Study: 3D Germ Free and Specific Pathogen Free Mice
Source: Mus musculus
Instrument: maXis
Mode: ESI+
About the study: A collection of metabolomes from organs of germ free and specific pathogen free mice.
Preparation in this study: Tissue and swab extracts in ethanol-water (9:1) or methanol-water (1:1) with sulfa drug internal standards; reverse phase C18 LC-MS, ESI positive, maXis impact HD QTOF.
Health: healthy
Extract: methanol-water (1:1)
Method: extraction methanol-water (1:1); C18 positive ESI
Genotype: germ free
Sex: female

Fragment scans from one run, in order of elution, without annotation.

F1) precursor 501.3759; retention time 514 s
110.0595, 0.090
140.0699, 0.087
184.0793, 0.090
193.8735, 0.076
209.0044, 0.072
210.0777, 0.093
224.0339, 0.100
254.1824, 0.125
256.2657, 0.085
266.2709, 0.077
267.1409, 0.080
312.1987, 0.072
358.0226, 0.079
367.0038, 0.072
386.2253, 0.077
389.3020, 0.072
431.0412, 0.072
457.2638, 0.095
457.3488, 0.084
472.1588, 0.088
499.7144, 0.092
501.3747, 1.000

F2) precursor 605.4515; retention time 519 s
86.0927, 0.045
109.0999, 0.046
132.1071, 0.072
197.1026, 0.044
223.1031, 0.042
247.0605, 0.052
293.1653, 0.041
316.1230, 0.044
323.2670, 0.044
325.2120, 1.000
326.2124, 0.234
328.2228, 0.047
328.2576, 0.044
419.2390, 0.107
544.2795, 0.044
585.0954, 0.048
603.4037, 0.071
603.4484, 0.084

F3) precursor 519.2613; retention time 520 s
91.0555, 0.124
145.0128, 0.144
162.9048, 0.124
179.0044, 0.135
184.0663, 0.140
185.0736, 0.137
238.1129, 0.135
238.7790, 0.140
246.9571, 0.142
291.0417, 0.149
308.1143, 0.124
315.2892, 0.162
363.1763, 0.194
403.3409, 0.124
404.1957, 0.144
420.2419, 0.165
459.2326, 0.156
481.2978, 0.140
497.3471, 0.130
516.3574, 0.130
517.3596, 0.238
519.2603, 1.000

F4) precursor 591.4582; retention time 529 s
104.1047, 0.159
124.9947, 0.076
125.0992, 0.098
184.0712, 0.186
258.8684, 0.073
262.1989, 0.079
263.1364, 0.086
293.2093, 0.168
294.2060, 0.102
294.9413, 0.073
299.0969, 0.083
325.2680, 0.095
340.2760, 0.101
343.0133, 0.084
367.8871, 0.084
393.8011, 0.083
415.7191, 0.081
430.3803, 0.074
553.2390, 0.073
589.3187, 0.070
589.4130, 0.155
591.4604, 1.000

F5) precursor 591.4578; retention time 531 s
86.0945, 0.086
104.1036, 0.082
123.1193, 0.071
142.9354, 0.088
184.0743, 0.126
198.0805, 0.088
206.0971, 0.076
206.1456, 0.079
264.2726, 0.081
273.1354, 0.082
293.2060, 0.285
293.2571, 0.072
310.3146, 0.073
321.2362, 0.296
357.2510, 0.080
386.1305, 0.071
417.2482, 0.080
447.2522, 0.069
505.8909, 0.076
572.4794, 0.072
589.4438, 0.073
591.4586, 1.000

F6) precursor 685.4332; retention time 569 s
131.0283, 0.075
173.1224, 0.084
184.0703, 0.114
204.0841, 0.075
205.0877, 0.075
242.0334, 0.095
273.1907, 0.087
284.2849, 0.095
285.9934, 0.109
300.2972, 0.131
415.1872, 0.080
437.1897, 0.072
480.2074, 0.095
495.2827, 0.076
516.3521, 0.098
528.2865, 0.086
542.4896, 0.095
555.4279, 0.073
609.4861, 0.086
622.5550, 0.083
630.0469, 0.090
685.4362, 1.000

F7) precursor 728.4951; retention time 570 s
81.0270, 0.111
113.0131, 0.111
117.0551, 0.104
117.0903, 0.234
146.1161, 0.130
157.1042, 0.123
175.1609, 0.142
184.0719, 0.132
186.0810, 0.104
186.1242, 0.202
187.1265, 0.115
203.1285, 0.234
313.2839, 0.116
556.3894, 0.111
585.4094, 0.309
586.4070, 0.282
586.5382, 0.113
680.5378, 0.116
685.4365, 1.000
686.4343, 0.574
687.4489, 0.145
728.4968, 0.234

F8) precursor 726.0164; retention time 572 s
117.0887, 0.098
117.1112, 0.099
119.0878, 0.102
139.0715, 0.098
157.1318, 0.105
175.1298, 0.144
185.0835, 0.096
186.1247, 0.300
215.1405, 0.104
235.1868, 0.110
273.1817, 0.204
356.7706, 0.099
364.2664, 0.108
407.2995, 0.107
585.4127, 0.430
586.4245, 0.245
662.8680, 0.096
666.4657, 0.184
671.2263, 0.099
685.4366, 1.000
686.4452, 0.492
687.4343, 0.125

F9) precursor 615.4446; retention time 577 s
87.0415, 0.130
140.0765, 0.112
150.1029, 0.127
161.1327, 0.163
187.1510, 0.125
204.0928, 0.108
205.0397, 0.127
215.1874, 0.137
227.1773, 0.124
267.1174, 0.110
327.3253, 0.112
361.3090, 0.116
393.2684, 0.149
415.2487, 0.106
432.4279, 0.125
453.3941, 0.116
457.3348, 0.110
493.3081, 0.122
505.1981, 0.108
608.8195, 0.120
611.2302, 0.147
615.4409, 1.000

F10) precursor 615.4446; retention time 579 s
115.9630, 0.174
117.0896, 0.156
135.1147, 0.140
138.0579, 0.142
147.1367, 0.130
158.9860, 0.119
168.0626, 0.194
215.1816, 0.128
233.2274, 0.140
242.2813, 0.119
266.2118, 0.121
308.9365, 0.142
321.2043, 0.126
336.9909, 0.137
357.1384, 0.174
397.3818, 0.124
421.2370, 0.135
513.3221, 0.140
589.8989, 0.151
597.3964, 0.140
613.3558, 0.121
615.4418, 1.000

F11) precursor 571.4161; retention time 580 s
95.0905, 0.144
133.0847, 0.107
147.0695, 0.135
201.1111, 0.131
221.1421, 0.129
283.2880, 0.115
285.1345, 0.126
301.2946, 0.381
302.3099, 0.105
302.8148, 0.107
319.2200, 0.120
324.8634, 0.166
353.1792, 0.120
385.1436, 0.120
421.0215, 0.120
439.2262, 0.118
483.3769, 0.131
501.3104, 0.120
552.3469, 0.100
568.3690, 0.122
569.4927, 0.113
571.4141, 1.000

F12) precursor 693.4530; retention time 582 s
97.1209, 0.073
109.1020, 0.072
184.0791, 0.088
186.0758, 0.068
203.1003, 0.080
211.0931, 0.093
217.1955, 0.078
309.2861, 0.080
337.1298, 0.070
418.2194, 0.083
435.7912, 0.066
437.2084, 0.095
438.2222, 0.087
503.3569, 0.070
504.4615, 0.064
505.3462, 0.256
506.3491, 0.103
660.6893, 0.068
688.8192, 0.065
691.4442, 0.118
691.9426, 0.074
693.4533, 1.000

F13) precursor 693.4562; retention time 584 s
145.0895, 0.129
147.0765, 0.127
197.1193, 0.129
227.1354, 0.164
244.2843, 0.117
253.1718, 0.141
321.2507, 0.129
359.2000, 0.110
359.8068, 0.123
381.3138, 0.112
413.2784, 0.135
435.1937, 0.123
437.2156, 0.339
505.3438, 0.164
529.3253, 0.164
551.3644, 0.125
564.5878, 0.135
607.3925, 0.119
643.0729, 0.133
690.4417, 0.139
691.4553, 0.250
693.4556, 1.000

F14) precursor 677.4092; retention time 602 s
101.0686, 0.123
142.9522, 0.128
184.8874, 0.125
251.0857, 0.136
262.2474, 0.136
263.1624, 0.136
303.1710, 0.157
464.7151, 0.111
495.2649, 0.571
496.2686, 0.253
551.3271, 1.000
552.3344, 0.268
554.3666, 0.155
607.3923, 0.659
608.4072, 0.171
639.4342, 0.121
641.4465, 0.134
662.4844, 0.153
663.4550, 0.356
664.4644, 0.130
675.4751, 0.151
677.4097, 0.396

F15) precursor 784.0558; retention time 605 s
117.0929, 0.396
118.0811, 0.155
118.1049, 0.160
124.0878, 0.453
125.0790, 0.165
175.1313, 0.212
184.0737, 1.000
185.0831, 0.165
186.1244, 0.256
206.1371, 0.180
215.1457, 0.241
229.1487, 0.199
233.1721, 0.227
244.1786, 0.234
291.2140, 0.288
302.2057, 0.236
389.2578, 0.278
613.0745, 0.192
616.1398, 0.207
641.5872, 0.217
663.4528, 0.224
780.5881, 0.163

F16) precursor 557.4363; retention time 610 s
86.0945, 0.124
145.0847, 0.115
161.0782, 0.096
165.1683, 0.141
215.0620, 0.101
219.9285, 0.090
221.1329, 0.109
259.1370, 0.099
260.2422, 0.113
279.0875, 0.099
284.8186, 0.107
343.1862, 0.113
364.8506, 0.098
382.1604, 0.094
395.7401, 0.105
399.2316, 0.103
466.8295, 0.107
469.4186, 0.140
473.2726, 0.105
498.9800, 0.099
555.4429, 0.099
557.4396, 1.000

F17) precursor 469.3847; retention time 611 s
93.0676, 0.104
109.0977, 0.089
119.0789, 0.099
153.0050, 0.084
155.0081, 0.099
162.0482, 0.084
179.1479, 0.082
184.1713, 0.091
184.8868, 0.101
212.0986, 0.102
253.1936, 0.093
270.2386, 0.097
280.9966, 0.084
304.7436, 0.095
305.8238, 0.091
311.0359, 0.102
381.1036, 0.078
425.2154, 0.104
427.2633, 0.097
463.7630, 0.084
466.2664, 0.093
469.3837, 1.000

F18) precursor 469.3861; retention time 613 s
91.0555, 0.124
128.0555, 0.160
146.9124, 0.094
147.1197, 0.116
154.0790, 0.126
177.1236, 0.118
223.0909, 0.130
230.9830, 0.130
255.2477, 0.136
270.2452, 0.124
284.8116, 0.128
285.2848, 0.126
298.2067, 0.082
305.8030, 0.084
354.0455, 0.134
427.2758, 0.114
429.3739, 0.108
452.2135, 0.088
460.9293, 0.100
460.9891, 0.148
467.8088, 0.150
469.3830, 1.000

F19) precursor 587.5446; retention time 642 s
115.9605, 0.049
120.9624, 0.050
135.1120, 0.050
158.9153, 0.145
263.0871, 0.054
270.1335, 0.061
270.2479, 0.044
273.1739, 0.061
278.9671, 0.051
284.8076, 0.047
318.0723, 0.060
373.3043, 0.047
394.9601, 0.053
397.2350, 0.043
417.2062, 0.051
443.3664, 0.050
522.0994, 0.055
573.4864, 0.054
574.8391, 0.062
585.4673, 0.046
585.5233, 0.047
587.5453, 1.000

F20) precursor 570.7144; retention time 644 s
113.0022, 0.172
142.9375, 0.275
164.9204, 1.000
200.8930, 0.162
243.2100, 0.138
264.0169, 0.126
281.2231, 0.140
282.2875, 0.145
285.8153, 0.157
300.7797, 0.126
302.2155, 0.179
342.7733, 0.159
343.3992, 0.179
369.2678, 0.123
375.0468, 0.126
489.2801, 0.167
513.1951, 0.130
527.2591, 0.164
532.9939, 0.128
554.5007, 0.138
567.5706, 0.159
570.7099, 0.162

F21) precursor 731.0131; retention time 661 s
157.1238, 1.000
186.1221, 0.333
206.1447, 0.345
215.1578, 0.345
233.0791, 0.357
243.1582, 0.363
264.1793, 0.380
273.2066, 0.591
292.2135, 0.497
293.2066, 0.322
331.2542, 0.339
348.9816, 0.380
356.2342, 0.363
416.9688, 0.322
447.9007, 0.333
515.7489, 0.392
554.3992, 0.327
560.9200, 0.333
727.4708, 0.392
727.9736, 0.591
728.4809, 0.363
731.0123, 0.345

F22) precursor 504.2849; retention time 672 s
80.9467, 0.184
132.9837, 0.271
176.0701, 0.227
199.1678, 0.200
213.1108, 0.224
216.9205, 0.243
225.1121, 0.192
225.7956, 0.259
233.2247, 0.188
236.1329, 0.188
315.1149, 0.224
335.0165, 0.220
336.0871, 0.188
376.2539, 0.227
378.1998, 0.188
421.3437, 0.188
457.2667, 0.408
457.4972, 0.212
459.4514, 0.212
501.3460, 0.278
502.4294, 0.200
504.2871, 1.000

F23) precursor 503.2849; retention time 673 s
168.8912, 0.101
184.8876, 0.122
185.8863, 0.109
230.8931, 0.109
245.0746, 0.109
254.9498, 0.107
266.1410, 0.093
305.0952, 0.130
337.1741, 0.097
339.1407, 0.128
342.0977, 0.114
372.2547, 0.114
425.2251, 0.091
437.1956, 0.120
457.2829, 0.287
458.2805, 0.143
458.3396, 0.091
486.3185, 0.101
488.1526, 0.118
501.2617, 0.091
501.4246, 0.091
503.2833, 1.000

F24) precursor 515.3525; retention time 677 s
101.0723, 0.155
139.0664, 0.155
162.0562, 0.185
176.0589, 0.155
178.0930, 0.173
184.8841, 0.161
189.0481, 0.182
210.0508, 0.155
217.8106, 0.158
239.1227, 0.164
245.2136, 0.149
255.0249, 0.152
256.2604, 0.196
285.2710, 0.164
286.9926, 0.149
289.8080, 0.167
326.8141, 0.179
344.2800, 0.179
393.1217, 0.164
470.3182, 0.164
513.4138, 0.402
515.3537, 1.000

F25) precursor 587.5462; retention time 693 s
120.0004, 0.079
177.0151, 0.087
213.0753, 0.100
217.1482, 0.107
253.1018, 0.100
286.8312, 0.081
298.9278, 0.118
303.1909, 0.094
327.1881, 0.086
339.0699, 0.095
349.2887, 0.099
383.9456, 0.095
465.1209, 0.084
469.3662, 0.083
555.4421, 0.100
567.3392, 0.107
574.0730, 0.084
575.4274, 0.233
583.9023, 0.091
585.3951, 0.142
585.4453, 0.092
587.5457, 1.000

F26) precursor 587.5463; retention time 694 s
109.1038, 0.113
117.0936, 0.111
134.0191, 0.105
158.9656, 0.117
175.1290, 0.117
176.0615, 0.141
184.9760, 0.103
216.9247, 0.117
217.1474, 0.101
226.9485, 0.282
244.8495, 0.139
250.9526, 0.101
264.2752, 0.157
347.2148, 0.103
352.7969, 0.181
389.2178, 0.105
450.3086, 0.105
531.4482, 0.113
552.8634, 0.111
574.2585, 0.107
574.4321, 0.109
587.5453, 1.000

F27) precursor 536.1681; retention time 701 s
103.0772, 0.227
133.9256, 0.163
149.0454, 0.280
159.0342, 0.129
167.0569, 0.394
221.0883, 0.202
223.0640, 0.225
225.0479, 0.194
227.0254, 0.131
239.1026, 0.149
262.2571, 0.163
263.2630, 0.131
281.0526, 0.378
282.0620, 0.229
282.2830, 0.280
299.0620, 1.000
300.0618, 0.253
344.9813, 0.443
346.9731, 0.167
359.0290, 0.208
415.0440, 0.175
416.0384, 0.269

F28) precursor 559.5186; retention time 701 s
120.8802, 0.132
122.9852, 0.130
140.0441, 0.125
163.0375, 0.148
177.1112, 0.103
184.8879, 0.150
191.0250, 0.132
218.9369, 0.111
226.9524, 0.213
252.2758, 0.103
264.2644, 0.354
304.2664, 0.132
352.8923, 0.115
448.0193, 0.117
457.2855, 0.125
473.2700, 0.113
486.9463, 0.105
515.3170, 0.245
516.3459, 0.156
543.4700, 0.111
557.4420, 0.119
559.5150, 1.000

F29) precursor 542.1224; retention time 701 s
88.0741, 0.242
135.0274, 0.223
160.0385, 0.302
162.0465, 0.245
174.8066, 0.234
187.0049, 0.249
217.9850, 0.234
242.2853, 0.253
256.2660, 0.419
283.0209, 0.260
283.2629, 0.336
284.0452, 0.257
284.2663, 0.483
310.0601, 0.234
311.1181, 0.219
311.2925, 0.547
316.2053, 0.249
388.9886, 0.226
471.3087, 0.249
539.3719, 0.245
540.5308, 0.430
542.1262, 1.000

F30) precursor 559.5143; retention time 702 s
87.0450, 0.186
96.9249, 0.191
140.9599, 0.160
158.9656, 0.252
162.9985, 0.148
184.8879, 0.140
216.9215, 0.198
264.2654, 0.425
268.9687, 0.178
284.2111, 0.160
284.8214, 0.153
298.0176, 0.142
321.2785, 0.140
337.3004, 0.165
357.1526, 0.142
399.2864, 0.150
461.1978, 0.142
515.3371, 0.155
520.9833, 0.165
536.3768, 0.150
557.4228, 0.142
559.5128, 1.000

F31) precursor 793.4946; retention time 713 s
101.0487, 0.168
115.0701, 0.223
161.0810, 0.171
172.0497, 0.164
216.9234, 0.178
218.9184, 0.185
226.9471, 0.212
248.9924, 0.164
253.1311, 0.161
266.9262, 0.178
332.9494, 0.212
365.7288, 0.209
422.9120, 0.178
453.8267, 0.223
461.9682, 0.219
545.4634, 0.212
558.5073, 0.233
565.0375, 0.233
589.9046, 0.171
791.4620, 0.171
791.5906, 0.195
793.4887, 1.000

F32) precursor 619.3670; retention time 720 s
158.9590, 0.171
162.0516, 0.161
193.1187, 0.185
199.1093, 0.168
218.2110, 0.195
269.1365, 0.202
345.1714, 0.223
383.1416, 0.260
406.3423, 0.175
415.1570, 0.158
416.0121, 0.226
432.3509, 0.229
465.3420, 0.182
503.3117, 0.182
503.3652, 0.188
510.2479, 0.271
556.9592, 0.199
573.3690, 0.305
576.3596, 0.175
617.4205, 0.294
617.4697, 0.202
619.3708, 1.000

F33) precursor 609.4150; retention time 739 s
90.9762, 0.135
108.9488, 0.110
160.0285, 0.090
175.0275, 0.100
179.0424, 0.099
190.9646, 0.099
200.9565, 0.095
206.9378, 0.099
218.9370, 0.102
259.1188, 0.124
270.9757, 0.094
279.0388, 0.115
327.3273, 0.092
341.8593, 0.092
366.1669, 0.094
400.9906, 0.089
407.9909, 0.097
424.2630, 0.102
442.2359, 0.112
565.5633, 0.187
566.5801, 0.102
609.4174, 1.000

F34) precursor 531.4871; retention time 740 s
90.9753, 0.083
162.0544, 0.077
176.0627, 0.082
176.9895, 0.077
206.9949, 0.073
214.8995, 0.108
215.9061, 0.088
216.9208, 0.100
226.9544, 0.162
239.1363, 0.097
242.8425, 0.074
243.8192, 0.085
277.0101, 0.074
312.8349, 0.079
324.8925, 0.074
325.9683, 0.076
430.3031, 0.076
460.3468, 0.096
472.3318, 0.093
474.0096, 0.076
513.5264, 0.085
531.4840, 1.000

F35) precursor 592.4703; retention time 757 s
90.9701, 0.091
143.9328, 0.105
158.9608, 0.110
191.0269, 0.111
202.1226, 0.186
203.1275, 0.170
209.0755, 0.096
216.1422, 0.129
217.1444, 0.133
226.9046, 0.099
267.1107, 0.105
311.1553, 0.099
381.8492, 0.116
403.8918, 0.090
528.4561, 0.099
549.4151, 0.096
576.4413, 0.390
576.5535, 0.125
577.4431, 0.262
589.3982, 0.091
589.4639, 0.096
592.4714, 1.000

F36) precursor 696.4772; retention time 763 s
115.0771, 0.182
129.0610, 0.160
158.9887, 0.185
178.1228, 0.174
206.1344, 0.185
222.9815, 0.217
226.9503, 0.222
228.8194, 0.217
229.1473, 0.171
243.9335, 0.208
280.1614, 0.197
314.9791, 0.197
484.8724, 0.185
488.8682, 0.177
499.9001, 0.177
560.5017, 1.000
560.9807, 0.188
561.5076, 0.353
562.5167, 0.236
585.9470, 0.222
630.5428, 0.177
693.5648, 0.185

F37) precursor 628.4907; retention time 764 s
99.0804, 0.125
119.1338, 0.111
120.0163, 0.137
131.0792, 0.115
162.9970, 0.151
216.1693, 0.137
218.9106, 0.147
218.9342, 0.109
226.9543, 0.135
243.9437, 0.123
365.3717, 0.179
367.3759, 0.169
559.4019, 0.157
560.5005, 1.000
560.6917, 0.165
561.5065, 0.522
562.5104, 0.234
625.5704, 0.165
625.9014, 0.141
626.3207, 0.111
626.5748, 0.117
626.6238, 0.113

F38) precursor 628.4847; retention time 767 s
134.0282, 0.117
158.9695, 0.128
160.0400, 0.101
162.0430, 0.101
180.1041, 0.128
200.1163, 0.101
221.1116, 0.091
226.9521, 0.138
259.9626, 0.147
265.2746, 0.098
369.0802, 0.105
443.2955, 0.094
461.3341, 0.096
492.9978, 0.100
515.3539, 0.093
559.8681, 0.100
560.4995, 1.000
561.4954, 0.346
561.5956, 0.114
564.5295, 0.098
565.9805, 0.103
625.4594, 0.138

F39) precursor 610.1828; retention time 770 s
127.1508, 0.152
187.0397, 0.152
221.0828, 0.144
239.0954, 0.419
268.9745, 0.187
270.9763, 0.144
281.0515, 0.173
282.0536, 0.197
285.0097, 0.142
299.0622, 0.375
300.0673, 0.189
344.9762, 0.152
355.0705, 1.000
356.0721, 0.270
357.0631, 0.336
400.9845, 0.161
401.9772, 0.168
416.0382, 0.254
417.0305, 0.204
418.9963, 0.395
419.0440, 0.138
419.9954, 0.161

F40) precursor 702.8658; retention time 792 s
60.9416, 0.047
90.9740, 0.086
109.8636, 0.055
124.9329, 0.046
142.0390, 0.052
158.9631, 0.262
159.9656, 0.047
184.0780, 0.067
226.2533, 0.052
226.9516, 1.000
227.9564, 0.100
228.9559, 0.060
230.9781, 0.066
294.9413, 0.108
362.9269, 0.351
404.9091, 0.054
430.9140, 0.154
432.9092, 0.055
434.8843, 0.048
498.8977, 0.049
537.3887, 0.075
563.5418, 0.051

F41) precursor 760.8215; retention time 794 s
158.9608, 0.097
171.1020, 0.100
184.0730, 1.000
185.0797, 0.083
216.9169, 0.089
226.9540, 0.256
238.9056, 0.106
242.2909, 0.221
243.9494, 0.107
247.1328, 0.095
270.9765, 0.107
284.8226, 0.086
324.2404, 0.086
336.0982, 0.088
354.8906, 0.146
420.8586, 0.089
420.8967, 0.101
496.3383, 0.089
528.3665, 0.089
537.3981, 0.095
537.4524, 0.103
539.8468, 0.107
